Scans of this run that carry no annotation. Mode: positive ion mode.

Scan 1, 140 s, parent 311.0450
79.0603 <8%>  123.9933 <8%>  128.0704 <24%>  138.0345 <9%>  139.0694 <13%>  143.0894 <17%>  149.0227 <13%>  150.0600 <9%>  150.0993 <9%>  169.0435 <15%>  174.0690 <8%>  175.1184 <8%>  178.9646 <17%>  179.0103 <8%>  180.0897 <100%>  181.1228 <11%>  194.0966 <29%>  206.1203 <8%>  209.0967 <8%>  211.0902 <11%>  213.1237 <16%>  219.1000 <8%>  223.1093 <25%>  224.0404 <8%>  237.1067 <8%>  250.1612 <8%>  275.1461 <8%>  277.1746 <10%>

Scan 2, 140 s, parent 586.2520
119.0479 <4%>  127.0477 <3%>  130.0914 <3%>  136.0643 <17%>  154.0610 <3%>  163.0652 <3%>  178.1243 <7%>  189.0504 <9%>  202.0748 <10%>  243.0957 <3%>  244.1550 <100%>  245.1597 <9%>  246.1615 <3%>  262.1644 <9%>  291.0531 <8%>  307.0612 <4%>  311.0525 <4%>  324.0832 <3%>  382.1283 <5%>  406.2068 <7%>  432.0738 <3%>  504.1680 <5%>  523.0771 <4%>  540.9899 <5%>  568.2493 <16%>  568.2663 <54%>  569.2695 <39%>  569.2990 <8%>

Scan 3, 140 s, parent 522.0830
134.0412 <10%>  176.1063 <10%>  178.0298 <7%>  182.0124 <29%>  182.0267 <100%>  182.1239 <7%>  183.0224 <47%>  225.0419 <16%>  227.1472 <11%>  249.0357 <7%>  279.0430 <13%>  299.0437 <7%>  311.1621 <9%>  315.0486 <7%>  320.1755 <15%>  325.1353 <9%>  342.0437 <24%>  359.0412 <17%>  360.1261 <8%>  388.0207 <11%>  389.9982 <11%>  404.0196 <10%>  405.1658 <13%>  433.0757 <11%>  437.1685 <8%>  463.0463 <9%>  469.2180 <11%>  479.1703 <28%>

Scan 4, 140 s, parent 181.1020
55.0581 <11%>  71.0593 <7%>  76.0232 <5%>  82.0265 <16%>  82.0301 <8%>  83.0332 <7%>  84.9419 <7%>  91.0540 <8%>  99.0573 <100%>  100.0613 <19%>  101.0200 <7%>  106.0651 <6%>  113.0381 <7%>  117.0581 <25%>  121.0891 <6%>  122.0618 <17%>  126.0307 <9%>  128.0437 <7%>  135.0511 <7%>  136.0438 <14%>  140.0463 <9%>  144.0440 <6%>  153.0576 <7%>  163.0107 <6%>  163.0207 <5%>  163.9890 <10%>  164.0068 <16%>  165.0705 <5%>

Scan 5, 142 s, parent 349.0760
95.0343 <6%>  137.9627 <5%>  150.0895 <15%>  152.1158 <20%>  154.0576 <7%>  156.0686 <6%>  160.0732 <5%>  160.0807 <14%>  166.9026 <6%>  169.0611 <6%>  170.0613 <13%>  186.1209 <10%>  188.0663 <38%>  188.0772 <100%>  189.0603 <6%>  189.0764 <8%>  191.0468 <16%>  201.0227 <7%>  218.1161 <7%>  223.0853 <7%>  228.1294 <9%>  232.0720 <6%>  248.0740 <5%>  257.1069 <12%>  267.1701 <6%>  279.0094 <6%>  306.1398 <5%>  332.1546 <9%>

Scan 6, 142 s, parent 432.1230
110.0789 <16%>  126.0561 <19%>  139.0813 <19%>  146.0607 <15%>  167.0458 <13%>  173.1294 <17%>  173.1363 <19%>  183.0450 <13%>  194.1236 <14%>  208.0629 <23%>  215.0680 <14%>  236.1673 <14%>  245.1138 <19%>  249.1058 <40%>  257.0539 <14%>  288.1109 <25%>  301.0746 <17%>  312.1103 <16%>  326.0786 <25%>  330.1331 <16%>  332.0759 <13%>  359.0808 <14%>  370.1298 <29%>  370.1471 <100%>  370.1603 <41%>  371.1536 <100%>  372.1316 <92%>  408.0254 <14%>

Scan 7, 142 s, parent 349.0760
85.0346 <5%>  103.0456 <5%>  114.0995 <8%>  125.0335 <5%>  132.0870 <5%>  150.0915 <5%>  150.0959 <13%>  152.0672 <7%>  153.1186 <7%>  168.0979 <16%>  171.0768 <9%>  174.0618 <10%>  183.0384 <6%>  186.1165 <6%>  188.0741 <100%>  189.0745 <12%>  189.0837 <9%>  189.1012 <6%>  209.0560 <5%>  221.0695 <5%>  221.1434 <5%>  228.0992 <6%>  229.0526 <6%>  249.1580 <11%>  250.1642 <6%>  295.1640 <5%>  306.0273 <5%>  331.1312 <6%>

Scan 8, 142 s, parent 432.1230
127.0367 <6%>  127.0405 <12%>  135.0649 <6%>  155.1160 <8%>  165.1011 <7%>  224.1378 <6%>  226.0487 <16%>  241.0685 <9%>  245.0076 <6%>  245.0471 <7%>  245.0743 <7%>  252.0808 <6%>  254.0124 <9%>  281.1260 <9%>  282.1211 <7%>  288.1098 <8%>  289.1168 <7%>  300.0769 <6%>  321.2227 <15%>  341.9794 <6%>  346.1956 <8%>  362.1561 <13%>  370.1440 <100%>  372.1124 <10%>  372.1265 <22%>  372.1598 <11%>  414.1489 <7%>  415.1427 <7%>

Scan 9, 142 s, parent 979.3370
115.0394 <12%>  245.0933 <6%>  297.1094 <100%>  298.1169 <12%>  315.1267 <6%>  333.1270 <14%>  334.1384 <8%>  394.1783 <7%>  511.0974 <5%>  519.1911 <8%>  623.6967 <4%>  778.2825 <6%>  811.2751 <7%>  829.3027 <4%>  847.2946 <62%>  848.2918 <4%>  848.3208 <6%>  849.3080 <4%>  873.2615 <4%>  874.0724 <4%>  903.2927 <6%>  943.3096 <6%>  943.3479 <4%>  944.3019 <5%>  961.3193 <25%>  962.3087 <5%>  962.3375 <6%>  967.3365 <5%>

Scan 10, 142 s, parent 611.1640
97.0261 <9%>  124.9444 <8%>  136.0638 <12%>  157.0525 <8%>  167.0426 <9%>  259.0515 <9%>  264.1297 <12%>  394.1316 <8%>  434.0315 <12%>  435.1379 <9%>  449.9780 <8%>  459.1553 <10%>  461.1693 <20%>  462.1115 <14%>  465.1784 <10%>  476.0774 <8%>  476.1098 <13%>  476.1256 <18%>  476.1427 <11%>  491.9984 <8%>  510.1566 <8%>  513.2330 <17%>  525.1758 <20%>  558.1470 <17%>  567.1946 <100%>  568.1885 <47%>  592.5056 <8%>  593.2722 <11%>

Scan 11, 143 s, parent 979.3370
208.0622 <5%>  219.1005 <9%>  226.0592 <5%>  244.0924 <7%>  297.1104 <100%>  297.1268 <45%>  298.1184 <10%>  316.0732 <5%>  333.1400 <13%>  339.1226 <5%>  351.1481 <15%>  483.1848 <7%>  495.0905 <5%>  600.1183 <5%>  659.1499 <7%>  678.2419 <5%>  765.1209 <6%>  847.2850 <33%>  848.2817 <8%>  848.3239 <14%>  890.2427 <7%>  943.3231 <10%>  944.3121 <5%>  949.3110 <6%>  961.2676 <5%>  961.3268 <20%>  962.3259 <6%>  979.3340 <81%>

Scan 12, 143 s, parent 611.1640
97.0267 <4%>  136.0588 <6%>  136.0686 <11%>  192.0601 <4%>  216.1524 <4%>  231.0854 <4%>  244.0702 <5%>  247.0650 <4%>  277.1538 <4%>  281.0680 <6%>  296.1300 <6%>  298.0666 <5%>  337.1634 <6%>  341.1557 <4%>  360.0470 <4%>  378.0474 <5%>  394.0937 <4%>  403.0780 <6%>  439.1526 <5%>  476.1169 <9%>  476.1328 <9%>  478.0267 <6%>  479.1370 <5%>  523.1828 <5%>  544.5295 <5%>  549.2094 <8%>  567.1960 <100%>  568.1862 <9%>

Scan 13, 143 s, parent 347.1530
98.1070 <13%>  109.0274 <9%>  113.0430 <12%>  125.0360 <9%>  132.1046 <13%>  136.0680 <13%>  150.0978 <46%>  155.9902 <10%>  160.0439 <10%>  167.0072 <17%>  168.0933 <10%>  168.1032 <17%>  175.0068 <12%>  186.1141 <100%>  198.0987 <23%>  199.1179 <9%>  202.1266 <9%>  204.1328 <25%>  212.0957 <15%>  220.8840 <16%>  224.1333 <13%>  230.0892 <10%>  243.0211 <15%>  248.1116 <12%>  261.1340 <10%>  274.0966 <16%>  278.1079 <9%>  347.1500 <17%>

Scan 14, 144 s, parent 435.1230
111.0843 <33%>  112.0269 <34%>  126.0568 <57%>  136.0699 <33%>  147.0478 <34%>  159.0893 <51%>  171.0520 <47%>  193.0676 <45%>  199.1282 <49%>  214.0583 <50%>  215.0702 <44%>  248.0923 <36%>  250.0342 <38%>  252.9938 <30%>  258.0451 <39%>  266.0869 <77%>  280.1725 <28%>  281.1274 <44%>  292.1196 <37%>  299.1240 <29%>  346.7907 <71%>  349.0508 <37%>  359.1149 <84%>  373.1462 <82%>  375.1247 <39%>  393.1336 <54%>  396.8441 <58%>  435.1246 <100%>

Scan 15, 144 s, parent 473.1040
203.0374 <3%>  310.0950 <5%>  327.0287 <3%>  327.1212 <100%>  342.0488 <4%>  345.1306 <4%>  347.0891 <55%>  347.1016 <84%>  420.1638 <4%>  435.0889 <3%>

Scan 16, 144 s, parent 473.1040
118.0961 <4%>  184.0853 <3%>  289.0840 <3%>  301.0562 <6%>  327.1239 <46%>  347.0976 <100%>  348.0942 <5%>  348.1060 <8%>

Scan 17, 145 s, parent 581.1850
123.0645 <100%>  140.0523 <18%>  158.0856 <31%>  179.1274 <61%>  191.0553 <29%>  207.1149 <20%>  219.1557 <22%>  224.0291 <22%>  231.0501 <20%>  232.1408 <37%>  252.0213 <30%>  253.1379 <20%>  303.1074 <32%>  303.1217 <48%>  308.0185 <21%>  308.0952 <19%>  310.1788 <20%>  322.1116 <23%>  415.0853 <19%>  418.1617 <26%>  449.0329 <22%>  449.2187 <20%>  456.1283 <21%>  491.0026 <25%>  495.0192 <23%>  534.2222 <21%>  546.2542 <23%>  570.1546 <19%>

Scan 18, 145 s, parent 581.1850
156.0748 <32%>  211.1172 <56%>  230.0876 <30%>  239.0918 <37%>  242.1490 <29%>  268.0152 <42%>  303.1090 <100%>  304.2015 <29%>  309.0718 <32%>  316.0822 <62%>  328.8315 <49%>  334.1130 <29%>  340.1675 <30%>  348.1668 <30%>  362.9885 <63%>  380.0143 <33%>  384.1461 <29%>  408.1642 <33%>  419.1474 <63%>  420.1340 <51%>  434.9907 <29%>  436.1146 <37%>  448.0365 <29%>  458.1770 <42%>  463.1451 <30%>  519.1984 <48%>  538.3198 <38%>  564.2601 <47%>

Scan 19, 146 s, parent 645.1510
132.0672 <8%>  134.0463 <8%>  139.0910 <18%>  157.0698 <12%>  168.0989 <8%>  282.0817 <10%>  326.0604 <8%>  330.0809 <9%>  333.0658 <11%>  347.0656 <8%>  355.1533 <8%>  367.0643 <7%>  376.0065 <8%>  425.0774 <7%>  437.0822 <8%>  474.3261 <6%>  483.0616 <7%>  491.1223 <35%>  491.1451 <51%>  494.2116 <11%>  505.8465 <6%>  513.1242 <17%>  537.6773 <13%>  578.2457 <8%>  581.1492 <7%>  583.2244 <7%>  627.1979 <13%>  645.1606 <100%>

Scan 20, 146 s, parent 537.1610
106.0420 <65%>  140.0715 <30%>  144.0692 <43%>  157.0510 <29%>  202.0740 <100%>  252.0730 <31%>  271.0958 <31%>  289.0712 <30%>  291.1520 <40%>  321.3372 <30%>  344.1314 <31%>  358.1068 <29%>  369.0408 <61%>  375.0953 <59%>  376.1667 <40%>  383.1419 <29%>  390.0793 <30%>  400.1634 <35%>  401.1323 <29%>  405.1315 <31%>  408.1861 <39%>  411.1404 <32%>  420.1006 <37%>  421.1099 <29%>  475.1932 <32%>  476.1752 <40%>  495.1510 <32%>  520.2449 <32%>

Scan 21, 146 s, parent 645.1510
189.1282 <11%>  255.0646 <10%>  262.1093 <13%>  264.0560 <15%>  293.1039 <12%>  322.0352 <22%>  339.1085 <13%>  344.1568 <15%>  379.1757 <15%>  397.1277 <12%>  418.0557 <12%>  427.0938 <10%>  442.0606 <11%>  473.1206 <10%>  482.5203 <12%>  482.8925 <13%>  482.9469 <15%>  483.1599 <12%>  484.0951 <10%>  491.1229 <100%>  491.1422 <27%>  492.1281 <10%>  512.9811 <24%>  539.1068 <12%>  561.2111 <11%>  568.1587 <12%>  589.9895 <10%>  645.1449 <46%>

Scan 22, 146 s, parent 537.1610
140.0654 <83%>  140.0737 <81%>  202.0707 <79%>  203.0419 <94%>  240.1270 <92%>  244.1524 <81%>  244.1648 <65%>  251.0584 <63%>  275.9919 <54%>  287.0573 <71%>  337.1212 <69%>  339.9907 <58%>  369.1042 <81%>  377.1057 <63%>  386.0123 <67%>  393.1251 <65%>  405.1454 <79%>  406.2258 <69%>  425.1879 <75%>  448.1108 <71%>  457.8882 <81%>  460.0265 <60%>  475.1814 <58%>  475.2275 <71%>  491.1671 <94%>  492.0912 <100%>  496.1076 <85%>  519.1689 <58%>

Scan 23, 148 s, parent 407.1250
128.0718 <34%>  129.0585 <29%>  142.1222 <51%>  167.1295 <78%>  169.0526 <40%>  179.1353 <31%>  202.0726 <31%>  213.1230 <83%>  215.9836 <30%>  235.0860 <34%>  244.1568 <35%>  244.1665 <73%>  246.0908 <48%>  258.1152 <35%>  263.1070 <47%>  263.1444 <34%>  275.1147 <80%>  276.1119 <35%>  277.0553 <40%>  279.1025 <100%>  308.9882 <34%>  319.1349 <41%>  319.1724 <52%>  361.1904 <40%>  363.2301 <41%>  389.1310 <38%>  390.0609 <55%>  390.2053 <36%>

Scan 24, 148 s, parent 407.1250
89.0633 <73%>  116.0768 <51%>  148.0831 <47%>  156.0710 <88%>  156.0996 <46%>  172.1020 <47%>  183.0365 <47%>  195.0516 <100%>  195.0749 <42%>  197.9660 <42%>  220.0314 <56%>  227.1483 <58%>  229.0945 <46%>  232.0141 <58%>  244.1558 <44%>  261.1248 <39%>  274.1454 <54%>  275.1049 <61%>  286.0310 <39%>  310.1866 <44%>  311.1262 <44%>  315.1054 <47%>  321.1165 <39%>  333.1686 <39%>  345.1137 <58%>  345.1369 <51%>  380.1857 <41%>  389.1918 <85%>

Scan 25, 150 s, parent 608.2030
90.0526 <27%>  106.0712 <25%>  152.0695 <23%>  154.0859 <25%>  170.0777 <57%>  170.0929 <76%>  181.1096 <25%>  248.0998 <39%>  278.0820 <25%>  279.1045 <24%>  307.1405 <27%>  352.1380 <50%>  391.1749 <25%>  417.1214 <33%>  429.0738 <33%>  453.1334 <24%>  453.1572 <25%>  458.1461 <34%>  458.1721 <52%>  476.0513 <29%>  476.1688 <68%>  476.1911 <84%>  477.1889 <40%>  518.0464 <23%>  545.0580 <34%>  573.2012 <29%>  590.2147 <79%>  608.2063 <100%>

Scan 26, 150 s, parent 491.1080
102.0668 <18%>  140.0709 <43%>  142.0703 <14%>  167.0598 <10%>  177.0642 <8%>  202.0645 <8%>  210.1434 <17%>  255.0775 <12%>  257.0530 <9%>  258.0600 <8%>  277.1545 <9%>  289.0739 <9%>  321.0054 <11%>  321.1440 <9%>  324.0390 <10%>  329.0729 <16%>  331.1104 <10%>  346.1488 <9%>  348.2045 <32%>  375.0977 <15%>  376.0992 <100%>  401.1309 <16%>  402.1645 <13%>  405.1343 <10%>  437.2100 <9%>  473.1587 <9%>  474.0879 <9%>  486.8872 <9%>

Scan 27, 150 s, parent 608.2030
127.0442 <19%>  145.0594 <54%>  152.0680 <17%>  170.0827 <100%>  170.0931 <54%>  197.0478 <22%>  251.0924 <30%>  258.1098 <23%>  272.0879 <21%>  288.0475 <34%>  289.0899 <19%>  299.0862 <17%>  313.0770 <24%>  338.9803 <18%>  344.0729 <19%>  369.9923 <21%>  381.0678 <37%>  408.1415 <17%>  412.0530 <46%>  433.9882 <19%>  459.1741 <21%>  476.1747 <64%>  476.1994 <39%>  477.1790 <30%>  477.2029 <32%>  523.0342 <36%>  525.2000 <19%>  563.0271 <24%>

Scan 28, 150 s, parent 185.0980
77.0577 <7%>  82.0586 <5%>  83.0482 <6%>  84.9600 <100%>  87.0487 <7%>  96.0537 <5%>  97.9754 <7%>  98.9597 <12%>  98.9677 <6%>  100.9293 <5%>  102.0361 <6%>  103.0475 <10%>  107.9744 <7%>  110.0499 <5%>  115.0513 <6%>  116.0484 <8%>  118.9800 <6%>  124.9902 <9%>  130.0628 <11%>  157.0892 <5%>  169.0637 <8%>  171.0591 <16%>

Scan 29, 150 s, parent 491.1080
81.0458 <9%>  107.0480 <7%>  132.1064 <10%>  158.0938 <14%>  216.0784 <7%>  231.1198 <11%>  244.1179 <8%>  245.1549 <9%>  261.1509 <10%>  262.0796 <11%>  265.0240 <13%>  269.0882 <8%>  272.1077 <8%>  296.1749 <7%>  311.0836 <7%>  318.1134 <7%>  330.1370 <10%>  337.8684 <8%>  375.1180 <11%>  376.0875 <28%>  376.1021 <100%>  378.1348 <8%>  386.0234 <8%>  390.2348 <10%>  394.1674 <8%>  401.1425 <12%>  432.2255 <23%>  432.8197 <9%>

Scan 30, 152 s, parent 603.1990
104.0702 <4%>  112.0864 <4%>  146.0651 <4%>  199.0966 <6%>  259.0955 <6%>  259.1048 <4%>  293.0332 <5%>  297.1196 <4%>  301.0863 <5%>  327.1216 <100%>  327.1354 <31%>  328.1193 <8%>  328.1404 <11%>  342.1653 <4%>  345.1372 <4%>  364.0648 <6%>  399.0718 <7%>  401.9521 <3%>  402.1356 <4%>  423.0782 <3%>  426.1290 <4%>  456.1740 <3%>  460.1371 <5%>  470.2267 <6%>  515.1755 <4%>  545.0365 <7%>  585.2080 <4%>  585.2287 <6%>

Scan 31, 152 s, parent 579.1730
127.0419 <16%>  184.1153 <15%>  188.0666 <15%>  206.9819 <23%>  212.1127 <22%>  228.1084 <26%>  247.0641 <36%>  317.0837 <25%>  317.0994 <17%>  320.1646 <15%>  330.1313 <15%>  374.0798 <26%>  406.2026 <28%>  421.1291 <17%>  433.1128 <20%>  434.1439 <15%>  447.1237 <22%>  450.1190 <15%>  458.0866 <15%>  462.0534 <15%>  465.2521 <30%>  468.2037 <17%>  473.1585 <15%>  477.1998 <15%>  531.1312 <15%>  562.2141 <44%>  568.3440 <15%>  579.1718 <100%>

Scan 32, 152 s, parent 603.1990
222.9938 <3%>  230.1502 <5%>  242.0949 <4%>  242.1635 <6%>  252.0426 <3%>  259.0933 <7%>  319.1017 <3%>  327.1226 <100%>  328.1024 <4%>  328.1255 <16%>  371.0576 <6%>  392.1005 <4%>  397.0709 <4%>  416.1417 <3%>  441.0954 <6%>  454.2062 <3%>  456.1814 <4%>  457.1946 <3%>  470.1661 <3%>  496.1297 <3%>  541.1971 <4%>  551.8632 <5%>

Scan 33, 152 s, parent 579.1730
113.0334 <29%>  137.9435 <29%>  156.0683 <27%>  184.1228 <75%>  203.1436 <29%>  228.1037 <100%>  234.0157 <34%>  235.0725 <32%>  299.0682 <29%>  301.0775 <40%>  335.1012 <53%>  389.1043 <28%>  393.1293 <27%>  400.2137 <27%>  410.0838 <32%>  414.9923 <34%>  417.0844 <52%>  417.1053 <41%>  448.1560 <29%>  449.3185 <31%>  451.1931 <58%>  459.1469 <28%>  462.1733 <35%>  469.7671 <51%>  479.2599 <30%>  526.6334 <30%>  562.2168 <41%>  572.1937 <48%>

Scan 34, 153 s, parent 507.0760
195.0790 <9%>  213.9913 <12%>  225.0240 <10%>  229.0709 <11%>  279.1533 <18%>  299.1509 <16%>  304.0589 <80%>  316.9670 <10%>  325.1393 <10%>  343.0429 <12%>  343.0593 <32%>  343.0706 <19%>  345.0595 <21%>  379.1601 <12%>  382.1277 <9%>  391.0831 <12%>  396.0853 <18%>  396.0961 <25%>  417.0921 <13%>  423.0788 <9%>  424.9929 <9%>  425.0154 <11%>  463.1013 <100%>  464.1191 <17%>  472.0956 <13%>  484.3488 <11%>  489.0851 <22%>  490.1962 <10%>

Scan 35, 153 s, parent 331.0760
84.0487 <11%>  93.0676 <9%>  112.1114 <9%>  116.0315 <8%>  120.0463 <7%>  136.0732 <9%>  137.0000 <9%>  148.0813 <10%>  151.0415 <100%>  156.0620 <10%>  156.0693 <12%>  158.9945 <16%>  169.1504 <8%>  194.0231 <7%>  197.0311 <6%>  202.1006 <6%>  205.1366 <9%>  212.9776 <8%>  224.0940 <12%>  225.0965 <6%>  228.0386 <12%>  228.0681 <8%>  245.0889 <10%>  253.0224 <7%>  258.1397 <10%>  259.0739 <11%>  261.0465 <7%>  313.1215 <7%>

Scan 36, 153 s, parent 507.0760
113.0339 <16%>  151.0324 <10%>  185.1696 <15%>  192.0336 <26%>  197.0838 <17%>  202.0716 <21%>  221.0136 <12%>  271.0459 <12%>  304.0564 <100%>  327.0902 <13%>  328.8480 <11%>  329.1495 <14%>  343.0581 <16%>  345.0646 <10%>  346.0951 <11%>  359.1863 <11%>  386.2773 <13%>  387.1065 <11%>  391.0872 <37%>  392.1038 <17%>  393.1280 <13%>  396.0883 <25%>  396.1001 <11%>  417.0996 <15%>  449.2557 <16%>  463.0917 <16%>  463.1163 <72%>  464.0996 <10%>

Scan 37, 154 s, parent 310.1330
91.0589 <9%>  112.0151 <8%>  120.0875 <7%>  122.0226 <4%>  124.1014 <4%>  128.0082 <7%>  130.0444 <4%>  132.0635 <5%>  132.0748 <10%>  145.1097 <5%>  148.0385 <7%>  149.0202 <4%>  164.0774 <5%>  165.0752 <12%>  166.1230 <4%>  175.0431 <4%>  178.0455 <7%>  194.0982 <4%>  195.1447 <5%>  202.0509 <4%>  218.9858 <5%>  223.0798 <4%>  228.1028 <8%>  233.0145 <7%>  246.8060 <6%>  252.1579 <4%>  256.0827 <4%>  280.1658 <100%>

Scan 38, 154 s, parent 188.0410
88.0074 <5%>  91.0527 <20%>  92.0578 <5%>  95.0920 <21%>  96.0800 <8%>  101.9539 <7%>  107.0662 <9%>  115.0540 <36%>  116.0554 <12%>  117.0633 <5%>  118.0621 <39%>  118.0677 <100%>  119.0660 <6%>  127.0578 <6%>  128.0468 <12%>  128.0551 <25%>  132.0687 <6%>  142.0635 <14%>  142.0781 <30%>  143.0797 <7%>  143.0897 <8%>  144.0867 <6%>  146.0671 <10%>  147.0061 <6%>  156.0939 <7%>  159.0665 <11%>  161.1160 <6%>  172.0936 <6%>

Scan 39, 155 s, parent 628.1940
177.0714 <5%>  244.1561 <3%>  245.0645 <4%>  247.0267 <6%>  269.1140 <6%>  285.0998 <5%>  289.1269 <3%>  317.0950 <4%>  327.1219 <100%>  334.0968 <4%>  337.0670 <4%>  349.0740 <4%>  378.1049 <4%>  378.1277 <6%>  381.0966 <15%>  392.1225 <4%>  403.1306 <3%>  450.6813 <5%>  482.4135 <5%>  491.1710 <4%>  536.1594 <3%>  544.1991 <3%>  566.1657 <3%>  584.0635 <4%>  610.2745 <4%>  611.1740 <4%>  611.2630 <3%>  628.1863 <4%>

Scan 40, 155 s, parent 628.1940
118.0887 <7%>  159.0525 <5%>  222.1102 <6%>  239.0692 <9%>  256.0920 <5%>  259.1075 <14%>  276.1256 <7%>  280.0847 <5%>  311.1424 <7%>  327.1268 <100%>  360.0370 <6%>  363.0120 <5%>  375.0648 <9%>  377.9218 <5%>  381.0956 <19%>  398.0591 <10%>  442.0185 <9%>  465.0773 <5%>  478.0398 <5%>  499.7501 <6%>  519.1680 <5%>  521.2026 <6%>  523.1573 <13%>  528.2293 <5%>  583.1498 <6%>  611.1940 <6%>  615.2298 <6%>  628.1948 <10%>

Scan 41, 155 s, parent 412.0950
98.0243 <8%>  113.0659 <11%>  135.0672 <14%>  136.0676 <20%>  162.0442 <17%>  162.0518 <11%>  167.0823 <7%>  172.0624 <15%>  177.9793 <7%>  196.0929 <9%>  208.0558 <100%>  215.0823 <9%>  232.1046 <7%>  263.0536 <11%>  269.0403 <11%>  269.0763 <9%>  279.0330 <12%>  280.1330 <8%>  281.1048 <11%>  286.0648 <9%>  296.1348 <13%>  346.0866 <7%>  354.0873 <20%>  366.1410 <7%>  367.1648 <8%>  369.0523 <15%>  394.1045 <7%>  395.1390 <10%>

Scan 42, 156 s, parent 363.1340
102.0545 <25%>  107.0499 <22%>  118.0883 <44%>  146.1179 <29%>  154.0001 <29%>  167.0821 <27%>  171.0328 <41%>  187.0750 <71%>  189.0000 <53%>  211.1113 <24%>  216.0333 <24%>  219.1297 <38%>  219.9490 <29%>  224.1426 <24%>  227.1124 <27%>  228.9966 <26%>  231.0858 <31%>  248.0815 <24%>  252.0847 <24%>  259.1077 <45%>  291.1854 <37%>  302.1378 <24%>  309.1707 <39%>  317.1155 <24%>  332.0619 <29%>  345.1110 <42%>  345.2144 <26%>  363.1287 <100%>

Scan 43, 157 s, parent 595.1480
110.0789 <29%>  127.0371 <29%>  127.0486 <34%>  139.0431 <36%>  142.0388 <43%>  148.0610 <27%>  157.0792 <24%>  201.0988 <47%>  205.0511 <30%>  224.0999 <32%>  246.0625 <40%>  254.0718 <31%>  263.1582 <29%>  273.0911 <38%>  297.0793 <27%>  300.1877 <42%>  311.1270 <48%>  364.1395 <26%>  392.9766 <28%>  411.0897 <26%>  414.1558 <34%>  425.2108 <50%>  435.1135 <26%>  451.0435 <33%>  496.2390 <30%>  497.0952 <28%>  518.0226 <28%>  595.1399 <100%>

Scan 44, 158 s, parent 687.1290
140.1063 <3%>  169.1727 <3%>  207.0748 <3%>  209.0322 <4%>  223.0570 <4%>  313.0221 <3%>  349.1066 <3%>  356.0909 <4%>  363.0423 <3%>  363.1641 <3%>  410.8271 <4%>  416.0931 <4%>  433.0291 <3%>  433.1035 <3%>  441.2121 <4%>  482.0932 <5%>  508.1912 <3%>  512.1318 <4%>  516.1144 <4%>  533.6965 <3%>  553.5693 <3%>  555.0355 <4%>  572.1178 <4%>  599.2149 <3%>  643.2316 <3%>  669.0892 <4%>  670.2465 <4%>  687.1390 <100%>

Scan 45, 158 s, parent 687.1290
85.0262 <7%>  140.0699 <8%>  244.1177 <7%>  255.0629 <10%>  303.0964 <7%>  306.0781 <7%>  395.0366 <7%>  395.0992 <7%>  423.0881 <13%>  441.1053 <22%>  443.1525 <7%>  448.0464 <8%>  450.1660 <8%>  469.1276 <7%>  483.0979 <8%>  486.1799 <7%>  501.7467 <11%>  506.0632 <8%>  507.0718 <7%>  510.1552 <7%>  528.0241 <7%>  540.1113 <8%>  555.1160 <10%>  574.1173 <8%>  642.0946 <13%>  655.1245 <8%>  670.2108 <11%>  687.1386 <100%>

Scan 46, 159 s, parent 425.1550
124.9934 <32%>  148.0535 <29%>  190.0868 <29%>  193.0459 <30%>  203.0569 <32%>  214.0663 <38%>  217.1323 <43%>  219.0457 <34%>  219.0992 <34%>  220.0968 <42%>  220.1130 <33%>  224.0635 <29%>  226.0432 <100%>  264.0092 <32%>  264.0252 <32%>  280.1040 <32%>  281.9859 <34%>  290.1223 <33%>  294.0613 <48%>  294.0924 <37%>  295.1514 <58%>  309.1933 <42%>  310.0935 <41%>  334.0701 <33%>  342.0576 <61%>  362.0984 <30%>  364.0450 <32%>  389.2149 <30%>

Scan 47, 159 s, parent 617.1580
125.0616 <6%>  130.0368 <5%>  158.0764 <6%>  269.0732 <11%>  281.1108 <6%>  291.0524 <7%>  292.9520 <5%>  344.9353 <9%>  351.0579 <7%>  373.1351 <5%>  399.0657 <18%>  399.0815 <5%>  406.0650 <5%>  406.1689 <5%>  409.0840 <13%>  409.1920 <5%>  417.0992 <5%>  419.1676 <9%>  444.2097 <6%>  470.2228 <7%>  491.1427 <35%>  499.0031 <6%>  524.1678 <8%>  528.1173 <6%>  535.0814 <7%>  558.2360 <5%>  575.2323 <6%>  617.1658 <100%>

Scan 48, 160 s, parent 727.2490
170.0944 <4%>  187.0567 <3%>  214.1447 <4%>  235.0945 <4%>  314.1875 <4%>  329.3198 <6%>  331.1227 <8%>  350.0659 <4%>  352.0844 <4%>  357.0317 <3%>  375.1294 <100%>  376.1341 <13%>  419.1462 <4%>  459.1583 <4%>  461.4756 <6%>  481.5655 <12%>  483.1096 <4%>  533.1773 <6%>  535.1652 <3%>  540.9921 <6%>  576.2982 <4%>  578.1549 <6%>  592.2150 <4%>  625.2294 <5%>  668.3113 <6%>  709.2125 <4%>  710.2213 <5%>  710.2977 <15%>

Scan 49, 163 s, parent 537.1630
85.0287 <30%>  129.1099 <42%>  140.0677 <91%>  141.0692 <34%>  153.0714 <21%>  158.0885 <42%>  166.0600 <24%>  200.0645 <22%>  210.0837 <31%>  213.0713 <31%>  214.1390 <21%>  214.1523 <35%>  226.0897 <21%>  249.0457 <21%>  259.1250 <24%>  273.1039 <100%>  275.0618 <25%>  279.1409 <20%>  376.0799 <25%>  376.1142 <23%>  383.1442 <21%>  385.8841 <28%>  434.1293 <39%>  439.0786 <23%>  454.1981 <32%>  475.1783 <47%>  501.1585 <24%>  502.2433 <60%>

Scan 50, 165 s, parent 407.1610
118.0849 <26%>  134.0633 <21%>  143.0370 <20%>  151.0437 <23%>  157.1400 <23%>  164.1056 <20%>  177.1105 <31%>  198.1367 <19%>  199.9838 <21%>  206.0124 <19%>  224.1209 <29%>  230.0515 <23%>  240.1015 <47%>  244.1562 <30%>  256.1508 <51%>  259.1214 <32%>  260.1313 <26%>  262.1396 <22%>  269.1050 <20%>  277.0062 <27%>  287.1502 <52%>  288.9458 <38%>  301.1329 <23%>  302.1124 <21%>  321.0092 <21%>  324.1312 <53%>  389.0514 <21%>  407.1565 <100%>

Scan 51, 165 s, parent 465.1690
90.0556 <23%>  127.0461 <31%>  155.0760 <26%>  184.0663 <49%>  204.0674 <38%>  231.1064 <37%>  232.0694 <29%>  240.1283 <21%>  258.1458 <27%>  261.9581 <38%>  275.2108 <37%>  291.0703 <19%>  302.1040 <22%>  303.0967 <100%>  303.1103 <35%>  304.1053 <71%>  304.1175 <60%>  307.0877 <41%>  309.1588 <18%>  330.1022 <42%>  353.1689 <50%>  359.1566 <26%>  361.0519 <31%>  379.1068 <25%>  391.1109 <30%>  404.2065 <19%>  430.1302 <18%>  448.2179 <49%>

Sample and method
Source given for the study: cover crops
Preparation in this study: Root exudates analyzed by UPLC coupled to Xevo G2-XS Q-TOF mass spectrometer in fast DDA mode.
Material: root exudate
Project: CoverCrop RootExudates LCMS/MS DDA
